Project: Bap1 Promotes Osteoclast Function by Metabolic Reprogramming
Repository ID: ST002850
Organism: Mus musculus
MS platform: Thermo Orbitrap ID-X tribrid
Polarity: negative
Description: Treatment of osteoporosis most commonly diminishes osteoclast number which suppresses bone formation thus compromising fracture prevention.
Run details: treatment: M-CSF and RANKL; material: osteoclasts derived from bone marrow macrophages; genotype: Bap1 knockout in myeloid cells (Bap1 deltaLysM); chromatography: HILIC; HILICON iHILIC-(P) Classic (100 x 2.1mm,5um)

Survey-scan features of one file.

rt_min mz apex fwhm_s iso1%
0.22 91.022 1.4e5 11 -
0.22 114.936 9.7e4 8 2
0.22 166.054 8.9e4 10 -
0.25 155.002 5.3e4 8 -
0.28 94.981 6.9e5 11 -
0.31 94.981 7.1e5 11 -
0.31 112.986 7.5e4 17 -
0.34 91.022 1.0e5 17 -
0.37 255.233 2.4e5 23 -
0.37 166.054 9.4e4 13 -
0.37 155.002 5.9e4 19 -
0.41 116.928 8.4e4 19 -
0.63 166.054 9.3e4 19 5
0.69 194.906 9.9e4 34 -
0.69 116.929 9.4e4 9 -
0.72 94.981 6.3e5 8 -
0.79 273.127 3.0e5 9 22
0.79 332.174 5.6e4 7 31
0.81 255.233 3.8e5 19 -
0.81 819.511 1.1e5 10 -
0.84 298.943 4.3e6 7 4
0.84 325.184 2.6e6 7 17
0.84 311.169 1.6e6 7 15
0.84 339.199 7.6e5 7 18
0.84 321.174 5.8e5 7 -
0.84 297.153 5.5e5 7 21
0.84 141.021 4.9e5 7 -
0.84 473.283 4.7e5 7 26
0.84 265.148 4.4e5 7 -
0.84 819.520 2.4e5 8 51
0.84 810.531 2.4e5 8 -
0.84 328.231 2.0e5 8 23
0.84 248.582 1.7e5 8 -
0.84 435.958 1.4e5 7 -
0.84 354.247 1.1e5 8 -
0.84 747.519 9.8e4 8 57
0.84 865.506 8.8e4 8 57
0.84 155.002 8.6e4 38 -
0.84 280.953 7.8e4 5 -
0.84 274.980 7.6e4 7 -
